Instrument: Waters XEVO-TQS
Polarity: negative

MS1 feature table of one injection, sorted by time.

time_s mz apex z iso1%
312 212.902 2.5e6 - -
312 238.964 2.1e6 - -
312 156.996 2.1e6 - -
312 310.938 1.6e6 - -
314 133.301 1.1e7 - -
314 135.287 9.9e6 - -
314 136.375 7.5e6 - -
314 133.365 5.2e6 - -
314 137.272 5.0e6 - -
314 61.893 4.8e6 - -
314 59.395 4.7e6 - -
314 324.385 4.7e6 - -
314 61.957 4.1e6 - -
314 324.449 3.8e6 - -
314 330.468 3.7e6 - -
314 332.389 3.6e6 - -
314 231.344 3.6e6 - -
314 137.336 3.3e6 - -
314 61.573 3.1e6 - -
314 235.378 3.1e6 - -
314 234.098 3.0e6 - -
314 58.306 3.0e6 - -
314 330.916 2.9e6 - -
314 233.970 2.3e6 - -
314 159.558 1.9e6 - -
314 212.518 1.8e6 - -
314 182.548 1.8e6 - -
314 159.430 1.7e6 - -
314 335.142 1.6e6 - -
314 159.366 1.6e6 - -
316 59.331 1.1e7 - -
316 235.314 5.3e6 - -
316 62.021 4.6e6 - -
316 61.701 3.5e6 - -
316 256.254 2.6e6 - -
316 225.837 2.5e6 - -
316 225.709 2.3e6 - -
316 179.346 2.2e6 - -
316 325.153 2.1e6 - -
316 238.580 1.8e6 - -
316 146.750 1.8e6 - -
316 278.346 1.8e6 - -
316 188.824 1.5e6 - -
318 257.599 5.1e6 - -
318 62.085 4.1e6 - -
318 62.149 4.0e6 - -
318 62.213 3.4e6 - -
318 156.292 3.3e6 - -
318 279.114 2.5e6 - -
318 181.267 2.1e6 - -
318 239.157 1.7e6 - -
320 253.692 5.0e6 - -
320 182.612 2.3e6 - -
320 326.498 2.2e6 - -
320 221.483 2.1e6 - -
320 160.070 2.0e6 - -
322 278.730 3.2e6 - -
322 278.538 3.1e6 - -
322 333.029 2.7e6 - -
322 226.157 2.5e6 - -
322 225.965 2.0e6 - -
324 230.256 7.1e6 - -
324 234.162 3.6e6 - -
324 253.500 3.3e6 - -
324 276.617 1.8e6 - -
326 232.241 1.1e7 - -
326 255.549 7.9e6 - -
326 253.436 3.6e6 - -
328 257.406 4.4e6 - -
328 254.141 3.7e6 - -
328 278.858 2.8e6 - -
328 255.101 1.9e6 - -
330 255.806 8.1e6 - -
330 253.628 4.3e6 - -
330 253.372 3.0e6 - -
330 324.321 2.9e6 - -
330 330.340 2.1e6 - -
330 326.306 1.4e6 - -
332 253.757 5.2e6 - -
332 257.342 4.0e6 - -
332 213.094 2.9e6 - -
332 61.509 2.7e6 - -
332 322.848 2.7e6 - -
332 334.566 2.6e6 - -
332 189.208 2.1e6 - -
334 133.301 9.5e6 - -
334 231.216 7.7e6 - -
334 238.964 6.2e6 - -
334 255.485 6.1e6 - -
334 256.062 5.7e6 - -
334 255.870 5.6e6 - -
334 223.276 5.4e6 - -
334 238.900 5.2e6 - -
334 253.821 4.6e6 - -
334 238.836 3.8e6 - -
334 326.626 3.5e6 - -
334 254.205 3.3e6 - -
334 132.213 3.2e6 - -
334 278.666 3.1e6 - -
334 256.318 2.9e6 - -
336 135.351 8.0e6 - -
336 255.678 7.4e6 - -
336 255.742 6.8e6 - -
336 239.093 5.7e6 - -
336 137.272 5.1e6 - -
336 223.404 4.0e6 - -
336 238.772 3.9e6 - -
336 257.983 3.9e6 - -
336 133.365 3.4e6 - -
336 239.349 3.3e6 - -
336 58.306 3.1e6 - -
336 322.528 3.0e6 - -
336 137.336 2.9e6 - -
336 277.065 2.9e6 - -
336 225.517 2.8e6 - -
336 221.419 2.7e6 - -
336 345.451 2.2e6 - -
336 237.300 1.9e6 - -
336 189.592 1.6e6 - -
339 58.499 1.0e7 - -
339 59.331 9.6e6 - -
339 58.434 8.2e6 - -
339 135.607 5.2e6 - -
339 58.370 5.1e6 - -
339 224.172 4.2e6 - -
339 221.675 4.0e6 - -
339 59.395 4.0e6 - -
339 324.705 3.9e6 - -
339 62.021 3.8e6 - -
339 62.277 2.8e6 - -
339 226.029 2.5e6 - -
339 225.581 2.4e6 - -
339 225.645 2.1e6 - -
339 256.382 1.9e6 - -
339 189.912 1.9e6 - -
339 347.820 1.4e6 - -
341 132.341 1.1e7 - -
341 132.277 6.0e6 - -
341 258.175 3.9e6 - -
341 61.893 3.8e6 - -
341 61.829 3.7e6 - -
341 253.308 3.3e6 - -
341 324.513 3.0e6 - -
341 239.028 2.8e6 - -
341 159.494 2.7e6 - -
341 147.262 2.3e6 - -
341 231.344 2.3e6 - -
341 332.325 2.1e6 - -
341 244.920 1.9e6 - -
341 203.360 1.7e6 - -
343 179.282 5.4e6 - -
343 182.676 3.3e6 - -
343 225.837 3.2e6 - -
343 222.187 2.2e6 - -
343 190.040 2.1e6 - -
345 247.609 2.5e6 - -
345 207.267 2.1e6 - -
347 230.192 2.9e6 - -
347 221.291 1.8e6 - -
349 257.278 3.9e6 - -
349 276.873 2.9e6 - -
349 171.021 2.2e6 - -
349 276.617 1.8e6 - -
349 247.993 1.7e6 - -
351 255.421 7.1e6 - -
351 253.949 3.7e6 - -
351 257.214 3.0e6 - -
351 327.138 3.0e6 - -
351 311.066 2.1e6 - -
353 257.471 4.8e6 - -
353 254.013 4.5e6 - -
353 254.077 4.0e6 - -
353 257.663 3.7e6 - -
353 276.809 3.1e6 - -
355 324.385 4.3e6 - -
355 253.885 4.1e6 - -
355 258.047 3.8e6 - -
355 132.213 3.2e6 - -
355 324.257 2.8e6 - -
355 255.165 2.4e6 - -
355 170.893 1.6e6 - -
357 58.563 1.0e7 - -
357 59.331 9.7e6 - -
357 136.504 9.1e6 - -
357 156.228 8.7e6 - -
357 156.356 4.0e6 - -
357 256.254 3.8e6 - -
357 247.161 2.9e6 - -
357 233.393 2.7e6 - -
357 247.225 2.7e6 - -
357 322.592 2.4e6 - -
357 246.328 2.1e6 - -
357 225.709 2.0e6 - -
357 326.370 1.9e6 - -
357 278.346 1.6e6 - -
359 136.824 1.2e7 - -
359 136.696 1.2e7 - -
359 58.627 1.2e7 - -
359 133.301 8.7e6 - -
359 257.919 4.9e6 - -
